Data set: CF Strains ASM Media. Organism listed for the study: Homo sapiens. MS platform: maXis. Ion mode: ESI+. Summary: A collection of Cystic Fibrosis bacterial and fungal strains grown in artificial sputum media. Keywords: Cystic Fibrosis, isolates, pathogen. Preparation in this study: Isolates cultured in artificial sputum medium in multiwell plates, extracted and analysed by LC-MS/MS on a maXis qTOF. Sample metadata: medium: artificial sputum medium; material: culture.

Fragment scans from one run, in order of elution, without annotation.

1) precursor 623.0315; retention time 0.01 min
mz: 269.931; 289.944; 311.942; 329.963; 331.951; 332.959; 352.944; 353.955; 371.966; 393.970; 395.973; 413.975; 415.971; 455.990; 457.984; 475.996; 477.991; 496.013; 540.007; 541.011; 558.016; 623.030
rel_int: 0.04; 0.05; 0.07; 0.04; 0.14; 0.05; 0.05; 0.05; 0.06; 0.13; 0.04; 0.14; 0.12; 0.10; 0.05; 0.18; 0.23; 0.04; 0.67; 0.10; 0.27; 1.00

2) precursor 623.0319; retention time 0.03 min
mz: 123.995; 245.931; 269.937; 274.931; 289.943; 329.956; 333.949; 351.958; 393.970; 395.956; 414.973; 415.975; 455.984; 457.981; 475.993; 476.996; 477.988; 478.982; 540.006; 541.004; 558.020; 623.034
rel_int: 0.08; 0.09; 0.09; 0.11; 0.09; 0.10; 0.08; 0.17; 0.20; 0.10; 0.11; 0.21; 0.34; 0.12; 0.28; 0.09; 0.29; 0.09; 0.93; 0.14; 0.32; 1.00

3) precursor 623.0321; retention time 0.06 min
mz: 125.990; 248.978; 289.941; 291.940; 292.922; 309.947; 333.951; 351.958; 393.969; 395.971; 413.977; 415.975; 455.989; 457.983; 475.994; 477.988; 478.991; 540.007; 541.008; 542.022; 558.018; 623.032
rel_int: 0.06; 0.07; 0.11; 0.07; 0.06; 0.10; 0.07; 0.07; 0.19; 0.10; 0.12; 0.17; 0.24; 0.16; 0.16; 0.48; 0.07; 0.85; 0.15; 0.06; 0.29; 1.00

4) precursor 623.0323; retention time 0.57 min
mz: 125.992; 168.000; 245.940; 274.932; 287.946; 289.940; 291.938; 391.979; 393.972; 395.965; 413.976; 415.974; 416.965; 455.989; 457.984; 475.996; 477.991; 478.993; 540.006; 541.007; 558.015; 623.030
rel_int: 0.16; 0.07; 0.07; 0.16; 0.10; 0.10; 0.10; 0.08; 0.20; 0.08; 0.21; 0.10; 0.07; 0.14; 0.07; 0.26; 0.19; 0.09; 0.98; 0.10; 0.30; 1.00

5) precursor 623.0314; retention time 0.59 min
mz: 228.975; 246.923; 269.937; 270.976; 288.926; 331.953; 336.954; 351.959; 393.969; 413.972; 415.970; 416.957; 455.987; 475.993; 477.988; 478.989; 540.007; 541.008; 542.005; 558.016; 602.026; 623.031
rel_int: 0.06; 0.07; 0.06; 0.06; 0.08; 0.11; 0.05; 0.14; 0.17; 0.20; 0.16; 0.05; 0.17; 0.17; 0.34; 0.12; 1.00; 0.14; 0.05; 0.36; 0.06; 0.72

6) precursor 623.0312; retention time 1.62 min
mz: 186.962; 210.919; 269.938; 287.945; 289.943; 290.928; 309.951; 331.956; 349.964; 373.966; 391.976; 393.972; 413.980; 415.971; 455.988; 475.995; 477.989; 540.006; 541.010; 558.022; 558.087; 623.032
rel_int: 0.08; 0.06; 0.06; 0.06; 0.08; 0.07; 0.07; 0.10; 0.06; 0.08; 0.07; 0.24; 0.15; 0.17; 0.19; 0.22; 0.40; 1.00; 0.11; 0.25; 0.07; 0.98

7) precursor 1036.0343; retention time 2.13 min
mz: 80.945; 115.034; 187.051; 414.264; 541.858; 587.474; 720.781; 734.783; 756.532; 756.593; 858.696; 901.667; 920.839; 940.986; 943.994; 945.003; 946.008; 960.674; 1024.807
rel_int: 0.10; 0.43; 0.15; 0.12; 0.06; 0.07; 0.10; 0.11; 0.11; 0.05; 0.09; 0.05; 0.08; 0.11; 1.00; 0.16; 0.11; 0.08; 0.14

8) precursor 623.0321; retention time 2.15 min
mz: 125.990; 245.939; 268.984; 291.936; 309.950; 331.954; 351.957; 352.943; 353.955; 393.973; 413.980; 415.975; 455.989; 475.994; 477.990; 540.009; 540.089; 541.010; 542.025; 558.014; 559.025; 623.033
rel_int: 0.09; 0.07; 0.07; 0.11; 0.09; 0.15; 0.09; 0.07; 0.07; 0.12; 0.07; 0.18; 0.22; 0.17; 0.22; 0.81; 0.10; 0.14; 0.10; 0.27; 0.12; 1.00

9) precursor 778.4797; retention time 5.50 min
mz: 151.152; 157.080; 159.069; 165.061; 186.174; 206.969; 260.164; 261.170; 261.218; 262.171; 262.846; 363.264; 408.779; 418.665; 519.322; 521.326; 536.747; 675.956; 741.976; 744.372; 763.645; 763.986
rel_int: 0.05; 0.04; 0.05; 0.05; 0.05; 0.07; 1.00; 0.13; 0.06; 0.14; 0.06; 0.05; 0.06; 0.06; 0.05; 0.05; 0.06; 0.05; 0.05; 0.06; 0.05; 0.05

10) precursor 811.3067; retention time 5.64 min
mz: 146.976; 166.988; 210.201; 242.031; 325.016; 359.798; 367.116; 371.184; 409.168; 410.176; 411.170; 425.135; 426.143; 427.137; 526.395; 659.004; 666.547; 673.071; 688.281; 714.981; 793.071; 800.584
rel_int: 0.08; 0.07; 0.07; 0.07; 0.06; 0.07; 0.07; 0.06; 0.07; 0.06; 0.07; 1.00; 0.34; 0.20; 0.06; 0.06; 0.07; 0.06; 0.07; 0.08; 0.08; 0.08

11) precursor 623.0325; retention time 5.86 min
mz: 125.988; 269.935; 289.948; 309.949; 311.951; 331.956; 351.964; 352.945; 371.968; 373.961; 393.970; 395.966; 411.976; 413.984; 415.980; 455.983; 457.978; 475.993; 477.989; 540.006; 558.017; 623.034
rel_int: 0.08; 0.11; 0.11; 0.11; 0.12; 0.13; 0.12; 0.11; 0.11; 0.08; 0.09; 0.09; 0.08; 0.17; 0.08; 0.14; 0.14; 0.14; 0.29; 1.00; 0.28; 0.93

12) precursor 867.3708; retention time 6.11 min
mz: 207.000; 230.105; 247.070; 253.735; 290.876; 311.145; 353.215; 383.217; 384.834; 415.227; 437.193; 438.202; 453.168; 454.169; 455.173; 455.216; 456.182; 475.869; 605.545; 741.214; 743.261; 807.167
rel_int: 0.04; 0.04; 0.05; 0.03; 0.04; 0.03; 0.03; 0.04; 0.03; 0.03; 0.17; 0.05; 1.00; 0.22; 0.17; 0.04; 0.03; 0.04; 0.05; 0.03; 0.04; 0.04

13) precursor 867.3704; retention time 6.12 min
mz: 105.107; 131.001; 135.078; 193.870; 207.114; 208.964; 239.034; 249.080; 338.780; 430.056; 437.196; 438.183; 452.774; 453.168; 454.170; 455.175; 455.250; 582.886; 589.142; 693.726; 728.175; 771.957
rel_int: 0.07; 0.09; 0.06; 0.06; 0.05; 0.06; 0.07; 0.07; 0.06; 0.07; 0.14; 0.08; 0.05; 1.00; 0.33; 0.16; 0.09; 0.07; 0.07; 0.07; 0.06; 0.06

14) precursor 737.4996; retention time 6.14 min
mz: 97.993; 159.109; 184.072; 195.079; 200.072; 223.091; 251.955; 258.964; 299.310; 320.189; 324.146; 345.162; 394.154; 437.193; 438.197; 439.196; 513.175; 523.289; 589.952; 644.025; 735.580; 737.500
rel_int: 0.07; 0.06; 0.31; 0.07; 0.08; 0.07; 0.07; 0.07; 0.07; 0.07; 0.07; 0.07; 0.07; 0.38; 0.25; 0.10; 0.07; 0.08; 0.07; 0.08; 0.09; 1.00

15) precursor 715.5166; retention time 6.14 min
mz: 115.079; 117.091; 175.134; 258.088; 281.273; 282.277; 299.307; 299.342; 300.165; 300.311; 306.982; 310.226; 337.158; 337.194; 385.200; 429.315; 437.192; 438.216; 447.309; 471.158; 472.993; 577.517
rel_int: 0.10; 0.20; 0.11; 0.08; 0.09; 0.31; 1.00; 0.11; 0.09; 0.24; 0.09; 0.11; 0.09; 0.08; 0.12; 0.08; 0.23; 0.10; 0.11; 0.10; 0.11; 0.08

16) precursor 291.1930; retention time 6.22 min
mz: 117.053; 120.042; 130.067; 144.048; 145.051; 158.058; 159.066; 160.070; 160.099; 161.072; 162.052; 163.057; 172.076; 173.077; 185.079; 186.091; 187.094; 187.126; 188.099; 215.129; 243.155; 289.198
rel_int: 0.08; 0.16; 0.11; 0.12; 0.10; 0.19; 0.71; 1.00; 0.08; 0.14; 0.09; 0.10; 0.24; 0.19; 0.10; 0.47; 0.44; 0.09; 0.12; 0.12; 0.08; 0.56

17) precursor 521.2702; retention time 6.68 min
mz: 104.990; 119.079; 124.081; 184.067; 187.067; 189.019; 196.141; 205.081; 233.111; 252.138; 255.095; 260.167; 265.265; 309.359; 351.137; 352.148; 353.140; 377.815; 379.168; 380.168; 381.175; 521.265
rel_int: 0.15; 0.11; 0.09; 0.10; 0.08; 0.10; 0.07; 0.08; 0.07; 0.10; 0.09; 0.09; 0.09; 0.08; 1.00; 0.18; 0.16; 0.11; 0.67; 0.17; 0.09; 0.08

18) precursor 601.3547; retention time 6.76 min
mz: 123.078; 169.046; 171.138; 187.151; 211.127; 212.128; 228.233; 253.178; 267.160; 274.892; 291.252; 310.317; 316.338; 320.068; 327.330; 340.913; 346.193; 357.188; 378.913; 401.258; 592.442; 601.354
rel_int: 0.07; 0.06; 0.07; 0.08; 0.13; 0.05; 0.06; 0.06; 0.10; 0.06; 0.06; 0.07; 0.08; 0.06; 0.07; 0.07; 0.06; 0.21; 0.06; 0.06; 0.06; 1.00

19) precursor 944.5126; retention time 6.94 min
mz: 129.054; 147.063; 153.128; 171.137; 172.144; 175.064; 189.146; 190.149; 231.087; 239.092; 257.103; 275.111; 276.113; 293.124; 294.124; 296.183; 341.266; 359.279; 360.279; 361.283; 367.135; 526.243
rel_int: 0.22; 0.36; 0.53; 1.00; 0.22; 0.16; 0.59; 0.19; 0.28; 0.42; 0.25; 0.31; 0.26; 0.50; 0.20; 0.18; 0.20; 0.47; 0.25; 0.21; 0.16; 0.16

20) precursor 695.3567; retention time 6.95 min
mz: 83.070; 110.103; 133.087; 155.006; 249.020; 251.045; 252.056; 263.113; 282.285; 327.336; 328.332; 338.133; 339.128; 360.183; 396.201; 400.164; 403.240; 525.228; 526.235; 527.249; 551.492; 552.506
rel_int: 0.14; 0.12; 0.16; 0.11; 0.11; 0.16; 0.13; 0.14; 0.11; 0.17; 0.12; 0.16; 0.11; 0.16; 0.11; 0.11; 0.12; 1.00; 0.32; 0.11; 0.16; 0.16

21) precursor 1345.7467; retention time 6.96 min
mz: 257.102; 384.046; 441.275; 449.224; 545.333; 551.506; 576.396; 577.571; 673.370; 674.422; 686.082; 690.350; 691.347; 693.322; 695.357; 695.486; 696.359; 697.362; 698.377; 811.877; 1089.074; 1342.572
rel_int: 0.05; 0.07; 0.05; 0.05; 0.07; 0.09; 0.05; 0.06; 0.15; 0.06; 0.06; 0.10; 0.09; 0.07; 1.00; 0.06; 0.49; 0.09; 0.07; 0.05; 0.09; 0.06

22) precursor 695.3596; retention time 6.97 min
mz: 124.081; 137.054; 167.808; 175.066; 175.098; 177.016; 233.124; 242.284; 265.243; 269.096; 327.337; 353.362; 373.139; 379.173; 383.925; 423.298; 525.224; 526.228; 527.275; 552.509; 561.249; 695.365
rel_int: 0.16; 0.15; 0.14; 0.15; 0.11; 0.12; 0.11; 0.13; 0.12; 0.15; 0.11; 0.12; 0.11; 0.11; 0.13; 0.15; 1.00; 0.32; 0.15; 0.14; 0.12; 0.38

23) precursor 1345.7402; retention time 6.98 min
mz: 319.233; 359.278; 512.211; 673.376; 674.380; 680.019; 687.837; 689.350; 689.408; 690.341; 691.341; 695.360; 695.517; 696.360; 697.365; 698.323; 700.185; 705.334; 712.341; 1186.772; 1341.705; 1342.681
rel_int: 0.07; 0.08; 0.08; 0.20; 0.18; 0.07; 0.07; 0.26; 0.07; 0.15; 0.15; 1.00; 0.07; 0.78; 0.11; 0.08; 0.07; 0.06; 0.09; 0.07; 0.07; 0.07

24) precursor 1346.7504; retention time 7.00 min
mz: 421.219; 481.103; 554.446; 589.658; 601.519; 673.384; 673.493; 674.379; 689.831; 692.521; 695.130; 695.359; 696.362; 696.432; 697.357; 698.370; 699.129; 700.002; 700.817; 878.756; 1102.373; 1343.789
rel_int: 0.10; 0.10; 0.08; 0.14; 0.12; 0.20; 0.09; 0.10; 0.10; 0.10; 0.08; 1.00; 0.47; 0.09; 0.08; 0.13; 0.09; 0.08; 0.09; 0.09; 0.08; 0.09

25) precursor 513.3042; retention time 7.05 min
mz: 98.981; 135.115; 154.129; 158.095; 168.793; 187.059; 197.116; 198.118; 199.128; 211.133; 252.028; 265.269; 343.175; 344.182; 357.188; 358.193; 367.245; 368.245; 441.113; 451.405; 472.276; 513.302
rel_int: 0.14; 0.12; 0.12; 0.13; 0.15; 0.20; 0.53; 0.14; 0.13; 0.26; 0.13; 0.16; 0.48; 0.17; 0.19; 0.23; 0.52; 0.23; 0.13; 0.14; 0.13; 1.00

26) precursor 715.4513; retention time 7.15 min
mz: 146.983; 152.183; 184.070; 204.093; 247.243; 252.003; 302.870; 317.209; 321.144; 321.207; 321.243; 373.186; 375.127; 403.168; 405.851; 420.678; 421.232; 422.238; 422.287; 423.239; 577.521; 579.427
rel_int: 0.04; 0.04; 0.04; 0.05; 0.04; 0.04; 0.04; 0.05; 0.12; 0.04; 0.04; 0.04; 0.04; 0.04; 0.04; 0.04; 1.00; 0.18; 0.05; 0.05; 0.14; 0.05

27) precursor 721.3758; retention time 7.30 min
mz: 89.075; 147.101; 153.129; 177.124; 208.063; 211.139; 235.135; 240.237; 247.206; 265.274; 266.265; 301.146; 406.913; 525.231; 525.314; 525.674; 529.382; 577.512; 578.523; 583.919; 719.498; 721.378
rel_int: 0.15; 0.13; 0.12; 0.12; 0.13; 0.11; 0.12; 0.11; 0.23; 0.16; 0.12; 0.14; 0.12; 1.00; 0.15; 0.12; 0.12; 0.22; 0.34; 0.12; 0.15; 0.23

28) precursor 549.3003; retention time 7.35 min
mz: 140.039; 149.019; 172.065; 215.109; 218.134; 229.159; 233.111; 234.112; 271.122; 273.132; 279.111; 292.253; 336.006; 348.127; 379.171; 380.172; 404.246; 421.211; 492.339; 513.234; 513.337; 533.336
rel_int: 0.10; 0.07; 0.07; 0.06; 0.08; 0.07; 0.11; 0.06; 0.08; 0.06; 0.09; 0.07; 0.06; 0.06; 1.00; 0.27; 0.08; 0.07; 0.06; 0.07; 0.06; 0.08

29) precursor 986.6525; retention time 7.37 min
mz: 171.133; 212.163; 281.173; 292.994; 299.186; 300.190; 310.303; 339.110; 341.301; 342.311; 359.286; 394.715; 409.217; 412.275; 464.314; 465.322; 466.303; 482.323; 482.384; 483.327; 484.331; 528.316
rel_int: 0.11; 0.10; 0.24; 0.13; 0.36; 0.10; 0.11; 0.14; 0.74; 0.16; 0.13; 0.10; 0.11; 0.09; 0.22; 0.22; 0.10; 1.00; 0.11; 0.39; 0.23; 0.12

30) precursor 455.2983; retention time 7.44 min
mz: 97.099; 97.884; 97.989; 111.084; 121.066; 133.082; 143.833; 144.944; 171.141; 177.121; 191.110; 209.113; 227.198; 247.210; 261.298; 267.156; 269.321; 273.073; 296.202; 311.180; 424.227; 455.297
rel_int: 0.11; 0.17; 0.11; 0.09; 0.17; 0.11; 0.10; 0.08; 0.10; 0.13; 0.18; 0.11; 0.09; 0.09; 0.11; 0.38; 0.12; 0.12; 0.08; 0.09; 0.13; 1.00

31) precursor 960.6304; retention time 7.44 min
mz: 454.354; 455.298; 456.302; 457.301; 527.318; 528.326; 529.329
rel_int: 0.01; 1.00; 0.21; 0.05; 0.28; 0.10; 0.01

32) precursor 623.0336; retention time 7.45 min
mz: 247.928; 329.960; 331.959; 333.948; 349.965; 351.960; 352.943; 353.962; 393.973; 395.966; 411.985; 413.977; 433.982; 455.988; 468.517; 475.993; 477.990; 478.990; 540.006; 541.010; 558.015; 623.032
rel_int: 0.08; 0.09; 0.14; 0.10; 0.13; 0.09; 0.07; 0.08; 0.11; 0.11; 0.08; 0.19; 0.09; 0.17; 0.07; 0.10; 0.33; 0.09; 0.84; 0.14; 0.32; 1.00

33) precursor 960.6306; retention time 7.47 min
mz: 242.288; 256.857; 274.820; 295.747; 313.182; 444.807; 454.913; 455.203; 455.236; 455.298; 455.787; 456.304; 457.309; 459.171; 475.379; 527.255; 527.318; 528.033; 528.322; 529.316; 530.333; 685.421
rel_int: 0.02; 0.02; 0.02; 0.03; 0.03; 0.02; 0.02; 0.02; 0.02; 1.00; 0.02; 0.22; 0.08; 0.02; 0.02; 0.02; 0.34; 0.02; 0.19; 0.04; 0.02; 0.02

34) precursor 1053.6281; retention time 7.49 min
mz: 111.044; 147.086; 379.163; 379.235; 382.074; 415.296; 483.247; 525.333; 527.319; 543.302; 544.299; 545.290; 546.311; 547.339; 549.301; 549.377; 550.306; 550.961; 551.272; 551.312; 555.280; 566.314
rel_int: 0.04; 0.04; 0.08; 0.04; 0.04; 0.04; 0.04; 0.04; 0.10; 0.04; 0.04; 0.13; 0.04; 0.04; 1.00; 0.07; 0.33; 0.04; 0.05; 0.08; 0.06; 0.04

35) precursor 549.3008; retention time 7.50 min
mz: 104.994; 143.993; 149.014; 158.078; 162.966; 177.116; 183.059; 210.152; 215.105; 233.108; 251.123; 291.238; 293.240; 353.208; 379.170; 380.060; 380.169; 380.230; 381.200; 423.204; 425.214; 549.302
rel_int: 0.12; 0.13; 0.11; 0.11; 0.10; 0.12; 0.10; 0.10; 0.23; 0.18; 0.15; 0.11; 0.10; 0.10; 1.00; 0.11; 0.22; 0.10; 0.10; 0.10; 0.11; 0.22

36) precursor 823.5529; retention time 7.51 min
mz: 111.039; 133.086; 169.191; 171.135; 181.160; 184.073; 189.147; 199.168; 217.175; 217.204; 257.106; 265.188; 356.814; 357.185; 359.195; 387.312; 388.300; 527.318; 527.444; 528.322; 529.323; 724.391
rel_int: 0.04; 0.06; 0.03; 0.07; 0.04; 0.07; 0.04; 0.06; 0.04; 0.03; 0.03; 0.05; 0.04; 0.05; 0.04; 0.05; 0.03; 1.00; 0.08; 0.27; 0.11; 0.05

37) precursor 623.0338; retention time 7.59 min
mz: 106.051; 153.132; 199.164; 244.931; 274.931; 319.227; 321.236; 323.256; 329.956; 393.965; 395.963; 413.977; 415.980; 455.986; 457.984; 475.993; 477.994; 478.987; 540.007; 541.011; 558.013; 623.033
rel_int: 0.08; 0.09; 0.09; 0.08; 0.07; 0.09; 0.08; 0.07; 0.08; 0.16; 0.08; 0.10; 0.11; 0.14; 0.09; 0.22; 0.34; 0.08; 0.80; 0.09; 0.31; 1.00

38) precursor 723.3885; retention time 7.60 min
mz: 92.112; 101.077; 184.074; 189.011; 251.052; 261.131; 328.772; 395.201; 413.277; 525.228; 526.236; 551.316; 553.263; 555.281; 578.518; 579.544; 581.347; 581.539; 605.534; 645.203; 705.525; 723.389
rel_int: 0.12; 0.13; 0.18; 0.11; 0.23; 0.11; 0.10; 0.11; 0.13; 1.00; 0.43; 0.11; 0.43; 0.12; 0.12; 0.11; 0.11; 0.10; 0.10; 0.11; 0.12; 0.50

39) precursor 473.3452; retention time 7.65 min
mz: 107.083; 123.120; 172.071; 176.065; 179.103; 198.963; 213.038; 249.149; 273.086; 279.170; 286.179; 287.183; 305.160; 314.252; 352.864; 409.350; 412.300; 430.733; 452.034; 470.317; 471.197; 473.345
rel_int: 0.14; 0.12; 0.13; 0.12; 0.13; 0.11; 0.09; 0.10; 0.14; 0.13; 0.11; 0.08; 0.09; 0.10; 0.10; 0.09; 0.11; 0.12; 0.16; 0.09; 0.15; 1.00

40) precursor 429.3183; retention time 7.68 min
mz: 121.094; 135.076; 144.980; 157.082; 158.986; 170.996; 174.948; 179.956; 191.060; 227.067; 229.096; 256.144; 284.212; 309.146; 309.279; 311.187; 324.330; 339.223; 340.290; 383.170; 427.277; 429.318
rel_int: 0.07; 0.06; 0.09; 0.06; 0.09; 0.09; 0.07; 0.08; 0.08; 0.08; 0.10; 0.07; 0.06; 0.08; 0.07; 0.07; 0.09; 0.15; 0.06; 0.06; 0.07; 1.00

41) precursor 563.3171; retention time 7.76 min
mz: 91.057; 104.989; 117.057; 149.015; 183.054; 189.011; 211.049; 231.803; 233.111; 247.128; 305.129; 333.173; 367.310; 376.248; 379.169; 379.239; 380.174; 393.188; 394.189; 418.169; 561.341; 561.461
rel_int: 0.10; 0.10; 0.11; 0.11; 0.10; 0.11; 0.13; 0.11; 0.14; 0.10; 0.12; 0.10; 0.11; 0.12; 1.00; 0.10; 0.57; 0.52; 0.10; 0.11; 0.12; 0.10

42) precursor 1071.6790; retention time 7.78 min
mz: 179.144; 180.148; 189.144; 190.155; 255.775; 355.284; 373.299; 374.298; 385.287; 386.302; 417.259; 450.708; 531.352; 541.333; 542.339; 542.410; 543.338; 553.335; 553.434; 554.340; 555.338; 559.336
rel_int: 0.03; 0.03; 0.05; 0.03; 0.03; 0.03; 0.10; 0.06; 0.04; 0.06; 0.03; 0.03; 0.03; 0.90; 0.27; 0.05; 0.09; 1.00; 0.04; 0.33; 0.11; 0.04

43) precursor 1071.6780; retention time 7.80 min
mz: 129.052; 153.099; 153.130; 161.132; 171.136; 185.151; 189.145; 203.163; 373.297; 385.295; 386.301; 407.282; 520.569; 540.562; 541.334; 541.404; 542.340; 543.343; 553.334; 554.339; 555.338; 577.519
rel_int: 0.08; 0.04; 0.04; 0.04; 0.13; 0.06; 0.26; 0.07; 0.07; 0.05; 0.10; 0.04; 0.05; 0.05; 0.99; 0.05; 0.24; 0.08; 1.00; 0.30; 0.10; 0.05

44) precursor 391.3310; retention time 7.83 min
mz: 98.983; 112.075; 114.102; 116.094; 149.029; 161.134; 184.075; 202.051; 262.936; 328.196; 344.335; 345.328; 391.330
rel_int: 0.07; 0.10; 0.06; 0.08; 0.10; 0.08; 0.09; 0.07; 0.09; 0.07; 0.07; 0.11; 1.00

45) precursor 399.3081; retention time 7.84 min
mz: 109.100; 112.990; 127.129; 147.115; 157.102; 159.117; 165.038; 176.068; 179.165; 187.108; 189.016; 229.069; 264.270; 271.181; 298.272; 303.215; 311.274; 320.293; 353.227; 356.203; 382.346; 399.309
rel_int: 0.06; 0.09; 0.09; 0.08; 0.07; 0.07; 0.08; 0.06; 0.09; 0.09; 0.08; 0.07; 0.06; 0.06; 0.06; 0.06; 0.10; 0.06; 0.08; 0.06; 0.09; 1.00

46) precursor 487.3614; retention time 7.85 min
mz: 125.090; 127.090; 157.095; 167.093; 185.082; 188.956; 245.099; 261.115; 283.157; 311.264; 328.070; 335.296; 361.278; 367.196; 389.347; 428.270; 439.157; 439.361; 467.206; 468.401; 485.303; 487.359
rel_int: 0.12; 0.08; 0.09; 0.12; 0.13; 0.10; 0.10; 0.14; 0.10; 0.09; 0.10; 0.09; 0.11; 0.10; 0.11; 0.09; 0.08; 0.08; 0.09; 0.12; 0.11; 1.00

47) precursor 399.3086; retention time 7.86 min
mz: 83.092; 121.062; 135.114; 145.103; 157.100; 159.112; 177.164; 190.997; 205.086; 212.914; 213.160; 214.128; 235.236; 250.230; 250.969; 264.263; 276.272; 307.255; 323.199; 370.656; 387.118; 399.308
rel_int: 0.09; 0.10; 0.11; 0.11; 0.10; 0.12; 0.12; 0.09; 0.09; 0.09; 0.11; 0.12; 0.13; 0.09; 0.09; 0.10; 0.09; 0.09; 0.09; 0.10; 0.12; 1.00

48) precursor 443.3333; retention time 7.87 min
mz: 66.066; 102.092; 109.063; 109.096; 119.082; 123.087; 159.114; 160.074; 233.110; 246.137; 253.180; 273.218; 284.264; 309.272; 341.200; 341.321; 354.232; 383.042; 396.218; 401.303; 408.069; 443.335
rel_int: 0.05; 0.09; 0.06; 0.08; 0.07; 0.09; 0.07; 0.06; 0.09; 0.07; 0.07; 0.07; 0.06; 0.06; 0.06; 0.06; 0.06; 0.07; 0.06; 0.06; 0.07; 1.00

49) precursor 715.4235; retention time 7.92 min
mz: 95.083; 125.093; 166.067; 170.113; 171.099; 171.138; 184.071; 226.154; 233.106; 277.244; 282.278; 296.144; 340.301; 371.218; 381.258; 387.196; 423.310; 531.284; 576.320; 577.520; 608.227; 715.422
rel_int: 0.13; 0.11; 0.13; 0.11; 0.12; 0.12; 0.10; 0.10; 0.10; 0.11; 0.16; 0.13; 0.10; 0.10; 0.17; 0.11; 0.13; 0.16; 0.10; 0.51; 0.11; 1.00

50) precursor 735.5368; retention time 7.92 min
mz: 86.095; 116.959; 137.830; 184.072; 186.073; 203.115; 211.134; 316.161; 359.278; 376.251; 377.267; 377.318; 378.271; 380.350; 380.967; 381.262; 382.264; 383.260; 437.301; 444.220; 463.342; 592.537
rel_int: 0.02; 0.02; 0.02; 0.43; 0.03; 0.02; 0.02; 0.02; 0.02; 0.02; 0.19; 0.04; 0.06; 0.02; 0.02; 1.00; 0.18; 0.03; 0.02; 0.02; 0.02; 0.02

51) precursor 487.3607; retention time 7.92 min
mz: 81.068; 97.029; 139.109; 161.109; 161.134; 170.995; 189.120; 203.135; 226.160; 234.124; 256.265; 264.124; 267.130; 267.192; 280.168; 308.971; 400.335; 401.246; 435.403; 479.583; 485.198; 487.357
rel_int: 0.11; 0.09; 0.10; 0.14; 0.09; 0.11; 0.10; 0.09; 0.08; 0.12; 0.08; 0.09; 0.12; 0.11; 0.10; 0.12; 0.09; 0.08; 0.09; 0.13; 0.08; 1.00

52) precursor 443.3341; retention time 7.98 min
mz: 102.090; 123.080; 155.009; 174.050; 195.040; 198.081; 226.929; 233.125; 259.076; 284.268; 285.181; 289.200; 311.281; 338.331; 354.217; 360.334; 381.235; 382.941; 387.239; 425.325; 431.914; 443.334
rel_int: 0.09; 0.10; 0.06; 0.05; 0.05; 0.07; 0.06; 0.08; 0.06; 0.07; 0.09; 0.06; 0.09; 0.05; 0.04; 0.05; 0.10; 0.09; 0.09; 0.07; 0.05; 1.00

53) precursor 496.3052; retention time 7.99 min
mz: 124.110; 140.070; 142.950; 181.088; 185.109; 199.193; 258.149; 260.164; 261.171; 261.195; 283.254; 285.134; 287.182; 326.969; 377.263; 380.265; 382.396; 387.263; 437.309; 439.336; 478.361; 494.569
rel_int: 0.12; 0.08; 0.08; 0.07; 0.09; 0.10; 0.05; 1.00; 0.36; 0.10; 0.10; 0.08; 0.10; 0.08; 0.07; 0.05; 0.07; 0.07; 0.07; 0.10; 0.12; 0.06

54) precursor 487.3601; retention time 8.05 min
mz: 86.096; 96.043; 106.081; 113.005; 157.010; 164.082; 184.078; 199.019; 247.154; 332.187; 346.212; 369.092; 371.222; 377.140; 377.229; 397.227; 442.358; 444.313; 466.244; 472.350; 484.927; 487.362
rel_int: 0.10; 0.12; 0.08; 0.13; 0.14; 0.10; 0.10; 0.11; 0.08; 0.09; 0.13; 0.14; 0.10; 0.08; 0.10; 0.08; 0.11; 0.09; 0.11; 0.09; 0.08; 1.00

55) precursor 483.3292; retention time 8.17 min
mz: 116.993; 140.963; 149.063; 157.005; 179.141; 183.097; 195.146; 209.151; 239.031; 266.283; 268.995; 286.024; 295.190; 315.204; 348.342; 367.337; 369.260; 446.427; 469.059; 480.402; 481.396; 483.332
rel_int: 0.13; 0.14; 0.10; 0.12; 0.10; 0.15; 0.16; 0.12; 0.17; 0.10; 0.13; 0.12; 0.10; 0.13; 0.12; 0.13; 0.18; 0.13; 0.12; 0.11; 0.10; 1.00

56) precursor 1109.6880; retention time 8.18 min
mz: 189.147; 204.082; 247.170; 295.228; 309.195; 350.140; 364.284; 380.661; 539.298; 555.345; 555.979; 567.460; 572.336; 573.323; 576.407; 577.332; 577.591; 578.336; 579.338; 581.342; 581.440; 587.306
rel_int: 0.05; 0.06; 0.09; 0.06; 0.07; 0.06; 0.05; 0.05; 0.05; 0.09; 0.06; 0.05; 0.10; 0.05; 0.07; 1.00; 0.07; 0.44; 0.11; 0.12; 0.06; 0.06

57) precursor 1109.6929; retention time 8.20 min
mz: 311.254; 352.047; 379.173; 407.212; 414.296; 420.233; 458.303; 477.205; 487.833; 551.507; 555.360; 573.223; 577.271; 577.333; 578.333; 579.339; 580.451; 581.335; 581.433; 769.182; 900.916; 981.127
rel_int: 0.12; 0.08; 0.11; 0.08; 0.06; 0.05; 0.05; 0.05; 0.05; 0.05; 0.08; 0.05; 0.07; 1.00; 0.43; 0.18; 0.06; 0.07; 0.07; 0.06; 0.07; 0.06

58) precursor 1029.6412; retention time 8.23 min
mz: 111.050; 164.092; 167.983; 171.133; 210.265; 363.279; 365.279; 413.176; 445.201; 475.279; 478.361; 494.233; 529.085; 554.082; 555.032; 555.352; 555.434; 556.356; 557.351; 577.315; 686.281; 686.439
rel_int: 0.05; 0.06; 0.05; 0.06; 0.05; 0.06; 0.05; 0.06; 0.05; 0.05; 0.05; 0.07; 0.06; 0.07; 0.05; 1.00; 0.05; 0.26; 0.13; 0.05; 0.05; 0.08

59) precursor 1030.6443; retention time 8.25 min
mz: 199.168; 217.184; 247.161; 370.453; 387.306; 419.793; 479.915; 497.288; 497.381; 498.290; 499.307; 509.292; 555.267; 555.353; 555.463; 556.351; 557.356; 558.339; 577.314; 579.331; 685.438; 685.505
rel_int: 0.08; 0.09; 0.07; 0.07; 0.14; 0.08; 0.06; 0.08; 0.07; 0.08; 0.06; 0.08; 0.08; 1.00; 0.08; 0.34; 0.13; 0.08; 0.11; 0.09; 0.09; 0.08

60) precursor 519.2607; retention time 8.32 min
mz: 109.063; 121.112; 133.087; 146.906; 149.097; 171.120; 177.127; 187.148; 257.182; 268.973; 284.162; 287.175; 307.103; 307.124; 308.107; 365.321; 384.332; 405.305; 454.307; 516.324; 517.365; 519.261
rel_int: 0.15; 0.13; 0.13; 0.11; 0.13; 0.13; 0.20; 0.16; 0.14; 0.12; 0.26; 0.12; 0.13; 0.15; 0.13; 0.12; 0.13; 0.13; 0.14; 0.12; 0.18; 1.00
